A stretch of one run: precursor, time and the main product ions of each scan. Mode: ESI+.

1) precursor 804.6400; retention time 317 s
621.4841; 100% / 745.4678; 34% / 622.4907; 32% / 746.4789; 29% / 745.5008; 23% / 502.3312; 20% / 289.1277; 19% / 461.2090; 19% / 184.0734; 17% / 599.4985; 14% / 155.0711; 12% / 505.2140; 11% / 488.2770; 9% / 73.0252; 8% / 654.9398; 7% / 187.0038; 6% / 623.4911; 6% / 503.3254; 6% / 146.9851; 6% / 600.4902; 6% / 593.1686; 5% / 449.2871; 5% / 503.2402; 5% / 309.0989; 5% / 747.4947; 5% / 587.9890; 5% / 518.2928; 5% / 545.2772; 5% / 518.3415; 4% / 746.5126; 4% / 417.1650; 4% / 378.0864; 4% / 443.2556; 4% / 618.8409; 4% / 245.0968; 4% / 707.9779; 4%

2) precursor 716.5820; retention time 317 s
575.5002; 100% / 576.5016; 42% / 107.0857; 13% / 493.2450; 8% / 495.3969; 5% / 575.6119; 4% / 544.0406; 3%

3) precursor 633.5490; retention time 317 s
313.2666; 100% / 309.0971; 82% / 232.0261; 80% / 265.0667; 74% / 310.0889; 60% / 592.2974; 55% / 134.1015; 47% / 353.1732; 38% / 622.4709; 32% / 435.2398; 32% / 419.7943; 30% / 395.0625; 29% / 600.4871; 28% / 243.2011; 27% / 212.0586; 25% / 179.1799; 24% / 524.3688; 24% / 539.5069; 24% / 373.2535; 24% / 275.9744; 23% / 497.3992; 23% / 336.1687; 23% / 481.3419; 23% / 513.2245; 23% / 616.4952; 23% / 155.0729; 22% / 377.1957; 22% / 376.0596; 21% / 474.6999; 21% / 600.5269; 21% / 353.1913; 21% / 174.1367; 21% / 289.1284; 21% / 245.0963; 20% / 399.1653; 20% / 509.6996; 20%

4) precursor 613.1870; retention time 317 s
477.6825; 100% / 490.3162; 91% / 545.1700; 88% / 571.8399; 69% / 309.0933; 53% / 570.1915; 52% / 493.9179; 51% / 334.2619; 48% / 517.3923; 48% / 368.2303; 46% / 549.1680; 44% / 387.0196; 43% / 254.8497; 40% / 504.3730; 37% / 217.1252; 34% / 289.1267; 34% / 263.2355; 33% / 484.3166; 31% / 81.0662; 30% / 120.0919; 30% / 434.8880; 29% / 117.0649; 28% / 599.4811; 28% / 490.0175; 26% / 600.5152; 26% / 199.0211; 26% / 333.2335; 25% / 396.0047; 25% / 435.4654; 24% / 391.8342; 24% / 541.1319; 24% / 428.2200; 23% / 447.4022; 23% / 527.0367; 23% / 535.0952; 23% / 265.2421; 22%

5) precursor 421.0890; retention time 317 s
363.0563; 100% / 241.8930; 95% / 304.2161; 75% / 225.0734; 60% / 289.0589; 53% / 308.2268; 52% / 292.8411; 50% / 381.1774; 49% / 397.6998; 49% / 165.0918; 48% / 202.0422; 47% / 324.9457; 47% / 337.1692; 47% / 292.0334; 46% / 331.0044; 41% / 295.2155; 40% / 251.0115; 37% / 288.8140; 37% / 332.9969; 35% / 379.0082; 35% / 217.9648; 34% / 290.0631; 34% / 307.0768; 33% / 316.7815; 33% / 338.1877; 33% / 342.8839; 31% / 144.9761; 29% / 310.0345; 29% / 185.0794; 28% / 281.2388; 28% / 174.9873; 26% / 217.1091; 26% / 361.9507; 26% / 195.1278; 26% / 208.0040; 25% / 248.9949; 25%

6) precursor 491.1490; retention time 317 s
491.1505; 100% / 141.9698; 27% / 318.7983; 26% / 369.8705; 25% / 410.1288; 25% / 237.9382; 19% / 408.1270; 19% / 411.1704; 18% / 452.2108; 18% / 409.1067; 18% / 369.0999; 18% / 445.1921; 17% / 274.0386; 16% / 320.7905; 16% / 411.1420; 16% / 410.1491; 16% / 448.2006; 16% / 453.2252; 15% / 298.0092; 15% / 414.1705; 14% / 489.2019; 14% / 307.9311; 13% / 368.9341; 13% / 426.0822; 13% / 409.1266; 13% / 163.0018; 13% / 367.0848; 12% / 309.0891; 12% / 408.8109; 12% / 163.0355; 11% / 374.0020; 11% / 447.1995; 11% / 147.1173; 11% / 274.7954; 11% / 345.8168; 11% / 419.1345; 11%

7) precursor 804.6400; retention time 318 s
745.4752; 100% / 621.4847; 80% / 622.4941; 65% / 746.4872; 21% / 599.4969; 15% / 184.0757; 11% / 505.2176; 10% / 233.0705; 10% / 502.3376; 9% / 600.4727; 8% / 155.0685; 8% / 504.3348; 7% / 545.3146; 7% / 691.4981; 7% / 502.3145; 7% / 785.5776; 7% / 503.3434; 7% / 600.2454; 7% / 503.3133; 6% / 337.9953; 6% / 442.1799; 6% / 500.3152; 6% / 763.4312; 6% / 621.5283; 6% / 481.1732; 6% / 245.0924; 6% / 466.2371; 5% / 170.9917; 5% / 747.4720; 5% / 765.2534; 5% / 269.0390; 5% / 748.5040; 5% / 667.3792; 5% / 146.9872; 5% / 609.2844; 4% / 313.2712; 4%

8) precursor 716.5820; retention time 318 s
575.5042; 100% / 576.5132; 31% / 576.4902; 14% / 577.5120; 8% / 436.5356; 6% / 578.2795; 4% / 619.5333; 4% / 337.2570; 3% / 311.1289; 3% / 578.6122; 3%

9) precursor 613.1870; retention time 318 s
613.1842; 100% / 545.1728; 89% / 149.0250; 59% / 599.4979; 54% / 171.1393; 37% / 309.1014; 37% / 81.0733; 29% / 95.0885; 24% / 354.0069; 24% / 390.0075; 24% / 490.5943; 24% / 505.0087; 21% / 245.2289; 20% / 479.5129; 19% / 576.0410; 18% / 547.1762; 18% / 356.0076; 18% / 426.8394; 18% / 123.0831; 17% / 339.1580; 17% / 198.0672; 17% / 314.2926; 17% / 415.2525; 17% / 489.6670; 17% / 544.8193; 16% / 547.0499; 16% / 594.5765; 16% / 458.6997; 16% / 533.1299; 16% / 547.7855; 16% / 340.8352; 15% / 469.7670; 15% / 501.1392; 15% / 611.5206; 15% / 527.1133; 15% / 541.1361; 15%

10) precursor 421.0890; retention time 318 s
324.8242; 100% / 163.9962; 66% / 337.9156; 52% / 210.1875; 46% / 261.0715; 42% / 300.8088; 38% / 243.9908; 36% / 363.1378; 34% / 376.1860; 33% / 351.1392; 30% / 273.0226; 29% / 339.1519; 28% / 185.0724; 27% / 335.0222; 27% / 257.0213; 25% / 303.2172; 24% / 296.2090; 23% / 327.7584; 23% / 338.1823; 23% / 305.0559; 23% / 184.0653; 22% / 381.2361; 22% / 199.8382; 20% / 151.9871; 20% / 207.8251; 20% / 341.7210; 20% / 293.7763; 19% / 342.8482; 19% / 307.0780; 19% / 161.0979; 19% / 341.2793; 19% / 246.8649; 18% / 381.2673; 18% / 301.8526; 17% / 317.1028; 16% / 321.3368; 16%

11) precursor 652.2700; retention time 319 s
309.0964; 100% / 473.1418; 85% / 545.1672; 36% / 429.1158; 29% / 474.1501; 16% / 310.1006; 14% / 501.1400; 9% / 193.0508; 7% / 265.0685; 7% / 475.1482; 6% / 430.1188; 5% / 546.1831; 4% / 281.1059; 4% / 546.1562; 3%

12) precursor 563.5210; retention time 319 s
488.2758; 100% / 545.3010; 41% / 265.0708; 37% / 441.8025; 34% / 544.2993; 34% / 490.2831; 34% / 459.3214; 25% / 491.2911; 24% / 221.2367; 22% / 563.5217; 22% / 546.3069; 16% / 468.8217; 15% / 245.2279; 14% / 485.2200; 13% / 193.0535; 13% / 489.2763; 12% / 81.0676; 11% / 487.2340; 10% / 429.1256; 9% / 86.1009; 9% / 229.1561; 9% / 411.0476; 9% / 457.0969; 8% / 380.0685; 8% / 371.1109; 8% / 327.3324; 8% / 443.2414; 8% / 485.2414; 8% / 295.0002; 8% / 471.8087; 7% / 505.2209; 7% / 226.0457; 6% / 418.9482; 6% / 297.9953; 6% / 349.0016; 6% / 387.1660; 6%

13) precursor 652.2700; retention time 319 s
309.0972; 100% / 473.1434; 89% / 545.1640; 31% / 429.1162; 28% / 474.1449; 26% / 501.1437; 13% / 546.1658; 13% / 310.0968; 11% / 413.1212; 10% / 265.0733; 8% / 502.1380; 7% / 547.1744; 7% / 310.1154; 6% / 475.1586; 6% / 149.0229; 4% / 430.1068; 4% / 572.2245; 4% / 73.0271; 4% / 468.2153; 4% / 599.4978; 3% / 423.0973; 3% / 471.2629; 3% / 231.0206; 3%

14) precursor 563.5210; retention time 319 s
544.2982; 100% / 488.2717; 74% / 265.0686; 71% / 545.3083; 58% / 546.3091; 58% / 429.1234; 39% / 484.1719; 32% / 486.0670; 32% / 483.1158; 30% / 133.0888; 29% / 547.3356; 29% / 441.8119; 28% / 430.1199; 26% / 489.2549; 26% / 337.1880; 25% / 563.5220; 24% / 487.2545; 24% / 104.1057; 23% / 379.0587; 22% / 388.7750; 21% / 490.2682; 19% / 473.1362; 17% / 246.0528; 16% / 361.0874; 16% / 458.2386; 16% / 351.2948; 15% / 467.2246; 15% / 490.2869; 15% / 244.9328; 15% / 282.2740; 15% / 442.4106; 15% / 462.9816; 15% / 149.1325; 15% / 348.2509; 14% / 437.6706; 14% / 419.3794; 14%

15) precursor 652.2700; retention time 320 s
309.0953; 100% / 473.1428; 98% / 545.1648; 40% / 429.1171; 31% / 310.0996; 30% / 474.1461; 22% / 265.0710; 16% / 546.1588; 15% / 439.3136; 10% / 451.6996; 10% / 166.9981; 8% / 311.1136; 7% / 450.7351; 7% / 193.0437; 6% / 385.0880; 6% / 475.1501; 5% / 149.0236; 5% / 406.7051; 5% / 247.0743; 4% / 411.0243; 4% / 313.2748; 4% / 473.1913; 4% / 133.0900; 4% / 386.0853; 4% / 194.0550; 4% / 515.1889; 4% / 516.1760; 4% / 636.7596; 4% / 195.1705; 3% / 446.6867; 3% / 184.0728; 3% / 473.5081; 3% / 574.1975; 3% / 311.0952; 3% / 441.7460; 3% / 371.1140; 3%

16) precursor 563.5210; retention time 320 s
488.2645; 100% / 544.3058; 81% / 489.2786; 76% / 424.1619; 67% / 429.1202; 65% / 545.3086; 62% / 441.8025; 61% / 149.1302; 57% / 265.0662; 46% / 245.2246; 46% / 282.2790; 44% / 546.2958; 44% / 547.3156; 40% / 486.2432; 40% / 234.0109; 35% / 490.2960; 33% / 485.2193; 30% / 502.3255; 30% / 372.9149; 30% / 508.2794; 29% / 490.2698; 29% / 544.2808; 28% / 263.2396; 28% / 530.1241; 27% / 415.0950; 27% / 222.9954; 26% / 89.0561; 25% / 457.2605; 24% / 496.6588; 24% / 147.1147; 23% / 137.0943; 23% / 445.8015; 23% / 429.1440; 22% / 133.0923; 22% / 424.0399; 22% / 498.2051; 22%

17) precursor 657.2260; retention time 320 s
271.1585; 100% / 463.5645; 46% / 319.2291; 43% / 599.2001; 42% / 406.2185; 38% / 530.5869; 37% / 624.3320; 34% / 424.0648; 31% / 430.8721; 31% / 543.7925; 30% / 422.4807; 28% / 467.3685; 27% / 537.2153; 27% / 434.7348; 27% / 177.1171; 25% / 407.3249; 24% / 619.4341; 24% / 331.9935; 23% / 399.0133; 21% / 267.0474; 20% / 591.1979; 20% / 552.3837; 20% / 502.3333; 19% / 529.3836; 19%

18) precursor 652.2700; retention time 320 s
309.0967; 100% / 473.1437; 88% / 545.1658; 30% / 474.1457; 21% / 429.1096; 20% / 310.0938; 16% / 310.1064; 16% / 546.1690; 15% / 265.0665; 12% / 370.0966; 10% / 618.5013; 8% / 547.0516; 8% / 453.4767; 8% / 636.5925; 7% / 133.0833; 7% / 123.1221; 7% / 427.0657; 7% / 501.1377; 7% / 612.4194; 6% / 133.0640; 6% / 413.1143; 6% / 412.2589; 6% / 232.1185; 5% / 284.0826; 5% / 473.2789; 5% / 266.0812; 5% / 193.0554; 5% / 565.1520; 5% / 572.0741; 5% / 184.0743; 5% / 177.1550; 5% / 574.0433; 5% / 429.0905; 5% / 322.2727; 5% / 502.3335; 5% / 420.7143; 4%

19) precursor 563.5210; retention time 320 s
546.3093; 100% / 544.3096; 77% / 488.2653; 44% / 429.1150; 40% / 342.8790; 39% / 346.1546; 36% / 265.0677; 36% / 441.7762; 33% / 287.1597; 32% / 241.0107; 30% / 545.2930; 28% / 221.9611; 25% / 510.2706; 23% / 547.3375; 23% / 441.8018; 22% / 290.8452; 22% / 525.2612; 22% / 490.2848; 21% / 462.2511; 20% / 489.2985; 19% / 545.3206; 18% / 442.8041; 18% / 506.0433; 18% / 476.7670; 17% / 482.6860; 17% / 151.1523; 17% / 430.1352; 17% / 149.1281; 17% / 523.0599; 16% / 438.3432; 16% / 448.7292; 15% / 487.2438; 15% / 544.2809; 15% / 246.2342; 15% / 454.7251; 15% / 502.0409; 15%

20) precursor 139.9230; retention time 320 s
102.0130; 100% / 98.9602; 21% / 60.9861; 17% / 81.0355; 10% / 87.0383; 7%

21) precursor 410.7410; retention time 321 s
319.1911; 100% / 328.2035; 33% / 384.7433; 28% / 264.1490; 22% / 320.1967; 18% / 384.7628; 15% / 385.7677; 14% / 409.2124; 14% / 244.7930; 13% / 228.0688; 12% / 367.1739; 12% / 147.1172; 12% / 244.1383; 12% / 347.1512; 11% / 279.2357; 11% / 369.0772; 11% / 370.2006; 11% / 368.2415; 10% / 184.0246; 10% / 369.2487; 10% / 343.2112; 10% / 324.3586; 9% / 370.2537; 9% / 280.0678; 9% / 312.8922; 9% / 324.0857; 9% / 329.8000; 9% / 373.1892; 9% / 161.1352; 8% / 195.9296; 8% / 282.1789; 8% / 306.8778; 8% / 387.2357; 8%

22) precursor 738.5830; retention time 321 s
597.4870; 100% / 598.4866; 51% / 599.4910; 18% / 601.5140; 7% / 306.2805; 6% / 570.8317; 5% / 589.6422; 4% / 526.3445; 4% / 149.9906; 4% / 484.1208; 4% / 573.2170; 4% / 83.0874; 4% / 599.5226; 3% / 600.2484; 3% / 597.5356; 3% / 413.0594; 3%

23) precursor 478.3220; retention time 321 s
397.1618; 100% / 277.0715; 71% / 392.0531; 70% / 242.9835; 61% / 419.2651; 58% / 395.8786; 58% / 441.2997; 54% / 438.1821; 54% / 217.1177; 53% / 404.9945; 52% / 283.1683; 51% / 184.9945; 50% / 165.1170; 49% / 245.0993; 48% / 438.2141; 48% / 383.9139; 46% / 361.1911; 44% / 395.7567; 40% / 318.1177; 37% / 418.2063; 36% / 313.2859; 35% / 324.1024; 35% / 381.1217; 35% / 297.9849; 33% / 345.0594; 33% / 398.1678; 33% / 441.2710; 32% / 342.0099; 32% / 439.1316; 32% / 431.1819; 31% / 139.0277; 30% / 252.8966; 30% / 356.9304; 29% / 248.9124; 28% / 418.0385; 28% / 81.0696; 27%

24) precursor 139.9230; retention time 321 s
102.0126; 100% / 100.9548; 13% / 60.9865; 10% / 120.0224; 10% / 98.9610; 5% / 129.9514; 5% / 99.0252; 4% / 99.9585; 4% / 98.9775; 3% / 98.9532; 3%

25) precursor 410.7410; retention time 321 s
319.1944; 100% / 385.2663; 23% / 324.0926; 19% / 159.1196; 13% / 324.0758; 13% / 320.2015; 13% / 369.2375; 12% / 306.1767; 11% / 268.8948; 11% / 342.7071; 10% / 141.9760; 10% / 318.2359; 9% / 285.8682; 9% / 369.1528; 9% / 307.8061; 8% / 81.0697; 8% / 238.1159; 8% / 222.0842; 8% / 328.7027; 8% / 392.2748; 8% / 395.3222; 8% / 193.1984; 7% / 392.3279; 7% / 324.1101; 7% / 165.0890; 7% / 345.2174; 7% / 392.3597; 7% / 196.9285; 7% / 318.7013; 7% / 327.0831; 7% / 371.1012; 6% / 333.8275; 6%

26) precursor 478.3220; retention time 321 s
478.3285; 100% / 459.0467; 14% / 391.0064; 14% / 397.1132; 13% / 339.9399; 12% / 309.0880; 11% / 399.1856; 11% / 419.2608; 10% / 398.0999; 9% / 398.1215; 8% / 439.1963; 7% / 277.7997; 7% / 318.7808; 7% / 390.9399; 7% / 238.0641; 6% / 312.0161; 6% / 305.8725; 6% / 407.2182; 6% / 473.0088; 6% / 277.0629; 5% / 339.7734; 5% / 264.9580; 5% / 307.9674; 5% / 342.0520; 5% / 406.0993; 5% / 198.0478; 5% / 201.1587; 5% / 334.9399; 5% / 163.0215; 4% / 381.2769; 4% / 145.9501; 4% / 283.9854; 4% / 310.0948; 4% / 312.7580; 4% / 184.0646; 4% / 283.9323; 4%

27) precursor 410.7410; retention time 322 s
319.1978; 100% / 319.1835; 43% / 316.7762; 37% / 324.0949; 35% / 320.2126; 28% / 327.8506; 26% / 354.6774; 19% / 343.2054; 17% / 369.2180; 16% / 193.0530; 16% / 281.9134; 16% / 330.8650; 16% / 109.1032; 15% / 308.1811; 15% / 249.1788; 14% / 277.8516; 14% / 385.7556; 14% / 317.7691; 13% / 102.0827; 13% / 212.0533; 13% / 309.7599; 12% / 330.8471; 12% / 271.1448; 11% / 317.1704; 11% / 179.1531; 10% / 330.2488; 10% / 368.2397; 10%

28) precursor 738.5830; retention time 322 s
597.4863; 100% / 598.4885; 35% / 599.4986; 14% / 600.4991; 9% / 601.4939; 6% / 146.0892; 4% / 263.2603; 4% / 601.5412; 4% / 245.0959; 3% / 612.1691; 3%

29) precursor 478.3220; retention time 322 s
478.3165; 100% / 396.1154; 49% / 401.7931; 48% / 438.1773; 39% / 313.0877; 38% / 437.1285; 30% / 399.1230; 28% / 332.7857; 27% / 396.7724; 26% / 251.0432; 24% / 328.3896; 22% / 275.1125; 19% / 350.0435; 19% / 288.0352; 18% / 377.0684; 17% / 462.2138; 17% / 201.0455; 17% / 437.8507; 14% / 364.2146; 13% / 397.1777; 12% / 338.0909; 12% / 379.0551; 12% / 395.1306; 12% / 358.3207; 12% / 436.1454; 12% / 439.4933; 11% / 244.0466; 11% / 291.0272; 10% / 131.9305; 10% / 362.7699; 10% / 196.9849; 10% / 339.7085; 10% / 429.0981; 10% / 398.0995; 10% / 409.1568; 9% / 416.8180; 9%

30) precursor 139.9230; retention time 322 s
102.0116; 100% / 60.9874; 28% / 100.9558; 27% / 120.0199; 17% / 98.9608; 15% / 107.0797; 5% / 97.9622; 4% / 120.0282; 4% / 98.9814; 3%

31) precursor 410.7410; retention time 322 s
319.1950; 100% / 320.1998; 51% / 324.0912; 44% / 368.2273; 25% / 369.2512; 24% / 272.1328; 24% / 369.2758; 22% / 320.2661; 22% / 371.1677; 20% / 385.2498; 19% / 97.0984; 18% / 73.0297; 16% / 257.2254; 16% / 238.0820; 16% / 86.0951; 15% / 121.1009; 14% / 177.1717; 14% / 300.6760; 14% / 257.2010; 14% / 162.9359; 14% / 369.9839; 13% / 104.1063; 13% / 323.0560; 13% / 93.0690; 12% / 181.0487; 12% / 267.8208; 12% / 321.2026; 11% / 327.2476; 11% / 289.7928; 11% / 310.9008; 11% / 163.1469; 11% / 220.1695; 10% / 327.3124; 10% / 328.2060; 10% / 357.3208; 10%

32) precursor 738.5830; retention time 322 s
597.4882; 100% / 598.4860; 40% / 599.4982; 23% / 598.5142; 11% / 598.4580; 7% / 374.0208; 7% / 441.5234; 5% / 289.1277; 5% / 478.5453; 5% / 568.9575; 5% / 177.1684; 5% / 302.1324; 4% / 537.4536; 4% / 640.4787; 4% / 562.4965; 3% / 344.7998; 3% / 600.4891; 3% / 91.0555; 3% / 304.2571; 3% / 306.2879; 3% / 245.1004; 3% / 516.7094; 3%

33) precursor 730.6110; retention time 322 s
184.0721; 100% / 265.2561; 18% / 661.1569; 15% / 516.0095; 11% / 185.0788; 9% / 563.5847; 8% / 86.0939; 8% / 534.9318; 7% / 446.1100; 7% / 396.2417; 6% / 575.5074; 5% / 453.1835; 5% / 166.0680; 5% / 589.4956; 5% / 168.0384; 4% / 520.9267; 4% / 599.5008; 4% / 523.4417; 4% / 616.9120; 4% / 584.8829; 4% / 265.0714; 4% / 334.1572; 4% / 381.1258; 4% / 522.6293; 3% / 502.9499; 3% / 511.9581; 3% / 365.2979; 3%

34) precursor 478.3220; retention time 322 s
478.3249; 100% / 309.0959; 14% / 348.9741; 13% / 132.9969; 13% / 379.8263; 12% / 397.1561; 11% / 438.1943; 10% / 396.1190; 10% / 311.9437; 9% / 440.1165; 9% / 388.3201; 8% / 354.9216; 7% / 436.8537; 7% / 374.2755; 6% / 200.0294; 6% / 316.8056; 6% / 307.0133; 6% / 395.7398; 6% / 418.9892; 6% / 419.2555; 6% / 156.0007; 6% / 265.0719; 6% / 280.2709; 6% / 133.0848; 5% / 434.0610; 5% / 353.1816; 5% / 394.8669; 5% / 335.1805; 5% / 438.3848; 5% / 285.9426; 5% / 95.0833; 5% / 323.1605; 5% / 336.9726; 5% / 358.7088; 5% / 360.0007; 5% / 371.1904; 5%

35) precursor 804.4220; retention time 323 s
621.4821; 100% / 309.0975; 91% / 745.4805; 66% / 289.1277; 62% / 265.0687; 40% / 481.1679; 37% / 525.2018; 32% / 746.4871; 31% / 155.0729; 30% / 622.4923; 30% / 599.5042; 22% / 245.0995; 16% / 525.1797; 15% / 184.0700; 15% / 281.0950; 14% / 409.1555; 13% / 423.3095; 11% / 193.0506; 11% / 521.2831; 11% / 149.0221; 11% / 146.9855; 10% / 502.3203; 10% / 600.5068; 10% / 655.4792; 10% / 527.1999; 10% / 623.4823; 10% / 741.3074; 8% / 437.1527; 8% / 111.0444; 8% / 266.0789; 8% / 362.8847; 7% / 127.0405; 7% / 310.1004; 7% / 437.7692; 7% / 526.1934; 7% / 747.4738; 7%

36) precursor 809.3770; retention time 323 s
502.3259; 100% / 503.3314; 44% / 763.2742; 34% / 599.4938; 21% / 504.3390; 19% / 600.5013; 19% / 184.0768; 17% / 443.2534; 17% / 479.3276; 17% / 521.1719; 16% / 184.0640; 15% / 520.2254; 14% / 627.4818; 12% / 632.3589; 11% / 569.6674; 9% / 762.5130; 9% / 558.2484; 9% / 387.1413; 8% / 445.9455; 8% / 599.5279; 8% / 538.0040; 7% / 503.5459; 7% / 783.5719; 7% / 197.1044; 7% / 460.2360; 6% / 285.2303; 6% / 637.9122; 6% / 524.8691; 6% / 359.7467; 6% / 356.0554; 6% / 237.0843; 5% / 543.7810; 5% / 609.0161; 5% / 487.5531; 5% / 340.1627; 5% / 590.3683; 5%

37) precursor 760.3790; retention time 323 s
309.0960; 100% / 481.1717; 89% / 265.0698; 76% / 245.1017; 73% / 184.0720; 37% / 289.1215; 33% / 482.1720; 31% / 155.0697; 30% / 525.1927; 26% / 437.1450; 26% / 193.0513; 15% / 483.1811; 13% / 539.0118; 12% / 266.0728; 11% / 173.0772; 11% / 461.1962; 10% / 310.0993; 9% / 462.2008; 9% / 365.1246; 9% / 73.0272; 9% / 312.2930; 9% / 289.1404; 8% / 656.2591; 8% / 173.0901; 8% / 221.0428; 8% / 185.0809; 7% / 391.1369; 7% / 519.6079; 7% / 435.1723; 6% / 186.0657; 6% / 133.0889; 6% / 254.1392; 6% / 246.1001; 6% / 409.1575; 5% / 574.4887; 5% / 453.1783; 5%

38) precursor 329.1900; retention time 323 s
245.8770; 100% / 246.8631; 91% / 172.8638; 58% / 218.8773; 42% / 246.8826; 36% / 189.8618; 35% / 217.8828; 33% / 291.8635; 33% / 218.8629; 32% / 217.8647; 31% / 204.8469; 31% / 205.8505; 31% / 247.0415; 30% / 237.8749; 28% / 206.8329; 28% / 249.8294; 27% / 219.8732; 27% / 195.9275; 26% / 205.8722; 26% / 250.8557; 26% / 209.8297; 23% / 207.8253; 21% / 273.0758; 21% / 288.0402; 21% / 202.8670; 21% / 201.8794; 20% / 134.8851; 18% / 202.8826; 18% / 208.9656; 17% / 217.0335; 17% / 218.8915; 16% / 183.0953; 16% / 246.9356; 16% / 247.9121; 16% / 287.0549; 16% / 167.0017; 15%

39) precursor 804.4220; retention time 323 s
621.4824; 100% / 745.4714; 75% / 622.4883; 45% / 155.0692; 29% / 746.4797; 26% / 265.0699; 26% / 309.0910; 24% / 481.1611; 21% / 599.5058; 20% / 525.1891; 18% / 502.3241; 18% / 600.5052; 14% / 221.0448; 12% / 184.0720; 12% / 526.1867; 11% / 245.1015; 9% / 146.9773; 8% / 227.0972; 7% / 465.2340; 7% / 347.0848; 6% / 309.1105; 6% / 152.1055; 6% / 674.0385; 6% / 563.3126; 5% / 266.0703; 5% / 289.1161; 5% / 586.0908; 5% / 623.4888; 5% / 505.3158; 5% / 503.3328; 5% / 417.1534; 5% / 478.3338; 4% / 481.1855; 4% / 502.1382; 4% / 732.3657; 4% / 609.5399; 4%

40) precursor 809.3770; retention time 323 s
502.3276; 100% / 503.3314; 37% / 599.5048; 22% / 793.6119; 12% / 184.0710; 11% / 335.1593; 9% / 526.2804; 9% / 627.1956; 8% / 520.2299; 8% / 807.5896; 7% / 347.2162; 6% / 560.2458; 6% / 504.3190; 6% / 601.4995; 6% / 722.4299; 6% / 454.3115; 6% / 529.2737; 6% / 500.3096; 5% / 558.2399; 5% / 600.5112; 5% / 123.1142; 5% / 86.0956; 4% / 661.4053; 4% / 792.3184; 4% / 523.2448; 4% / 788.0160; 4% / 345.2749; 4% / 501.1898; 4% / 522.3296; 4% / 475.3648; 4% / 537.3480; 4% / 520.2563; 4% / 451.2632; 4% / 501.7964; 3% / 243.1158; 3% / 478.6682; 3%

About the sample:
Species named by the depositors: Lecanicillium psalliotae
Acquired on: Xevo TQ MS
Strain: H35
Data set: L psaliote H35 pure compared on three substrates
